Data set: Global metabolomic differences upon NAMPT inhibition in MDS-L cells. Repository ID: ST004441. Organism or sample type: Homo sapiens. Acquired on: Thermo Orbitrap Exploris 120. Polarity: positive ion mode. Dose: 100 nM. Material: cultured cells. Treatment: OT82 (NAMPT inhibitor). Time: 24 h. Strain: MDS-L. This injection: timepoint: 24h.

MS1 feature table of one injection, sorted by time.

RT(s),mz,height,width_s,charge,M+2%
246,92.522,8.6e4,6,-,-
246,96.011,8.4e4,2,-,-
246,106.021,5.8e4,4,-,-
246,129.979,2.8e5,21,-,-
246,111.530,2.2e5,2,-,-
246,113.029,2.0e5,3,-,-
246,318.887,1.9e5,12,-,-
246,161.970,1.6e5,2,-,-
246,114.961,1.5e5,5,-,-
246,337.439,1.1e5,2,-,-
246,142.962,4.6e5,16,-,-
246,99.516,2.1e5,8,-,-
246,77.001,1.8e5,19,-,-
246,143.959,1.4e5,1,-,-
246,318.908,7.5e4,5,-,-
247,160.984,8.9e4,6,-,-
247,98.487,8.4e4,2,-,-
247,130.050,8.1e4,2,-,-
247,214.004,7.5e4,12,-,-
247,261.491,7.1e4,6,-,-
247,169.002,5.9e4,4,-,-
247,112.024,5.4e4,1,-,-
247,108.962,5.0e4,3,-,-
247,357.952,4.6e5,12,-,-
247,404.817,1.4e5,11,-,-
247,118.030,9.9e4,4,-,-
247,277.860,9.4e4,7,-,-
247,363.790,8.2e4,5,-,-
247,83.039,6.3e4,2,-,-
247,217.998,1.1e5,12,-,-
247,154.486,9.4e4,8,-,-
247,107.521,7.0e4,2,-,-
247,88.004,5.6e4,4,-,-
247,330.916,5.1e4,3,-,-
247,143.959,1.4e5,2,-,-
247,172.996,1.1e5,2,-,-
247,273.892,8.3e4,1,-,-
247,90.948,8.1e4,6,-,-
247,155.967,7.4e4,14,-,-
247,138.982,6.1e4,1,-,-
248,156.976,2.4e5,7,-,-
248,125.536,2.2e5,11,-,-
248,91.009,1.5e5,4,-,-
248,163.990,1.0e5,5,-,-
248,119.523,9.5e4,4,-,-
248,328.434,8.1e4,4,-,-
248,277.905,6.7e4,5,-,-
248,143.034,6.1e4,2,-,-
248,160.964,5.9e4,2,-,-
248,101.012,1.4e5,7,-,-
248,117.028,1.3e5,8,-,-
248,128.951,1.2e5,17,-,-
248,200.990,8.7e4,7,-,-
248,98.499,6.3e4,2,-,-
248,194.118,5.1e4,3,-,-
248,98.533,4.4e4,2,-,-
248,147.970,4.8e5,9,-,-
248,96.961,2.0e5,7,-,-
248,104.542,1.2e5,4,-,-
248,168.484,1.1e5,6,-,-
248,106.022,1.1e5,2,-,-
248,89.003,1.1e5,8,-,-
248,187.959,7.8e4,2,-,-
248,182.496,7.3e4,2,-,-
248,201.008,6.5e4,11,-,-
248,190.988,5.1e4,3,-,-
248,105.517,4.4e4,3,-,-
248,348.947,3.3e5,10,-,-
248,169.998,1.4e5,11,-,-
248,86.006,1.1e5,13,-,-
248,69.495,8.6e4,4,-,-
248,94.547,8.3e4,4,-,-
248,249.957,8.3e4,4,-,-
248,177.974,8.1e4,2,-,-
248,153.998,7.3e4,3,-,-
248,233.470,6.9e4,12,-,-
248,320.884,5.4e4,6,-,-
249,113.029,2.5e5,2,-,-
249,91.028,2.0e5,10,-,-
249,179.493,9.4e4,6,-,-
249,145.985,8.7e4,2,-,-
249,154.475,8.3e4,2,-,-
249,264.873,8.0e4,6,-,-
249,98.487,7.0e4,2,-,-
249,272.902,5.6e4,5,-,-
249,306.892,5.2e4,2,-,-
249,149.988,3.4e5,8,-,-
249,172.996,1.3e5,2,-,-
249,173.989,1.1e5,13,-,-
249,135.970,7.6e4,11,-,-
249,187.958,6.0e4,5,-,-
249,97.991,5.6e4,2,-,-
249,197.001,1.6e5,12,-,-
249,133.975,1.6e5,5,-,-
249,97.969,1.5e5,4,-,-
249,258.886,1.4e5,4,-,-
249,193.989,1.4e5,14,-,-
249,119.517,1.1e5,1,-,-
249,111.985,7.7e4,7,-,-
249,360.442,7.0e4,2,-,-
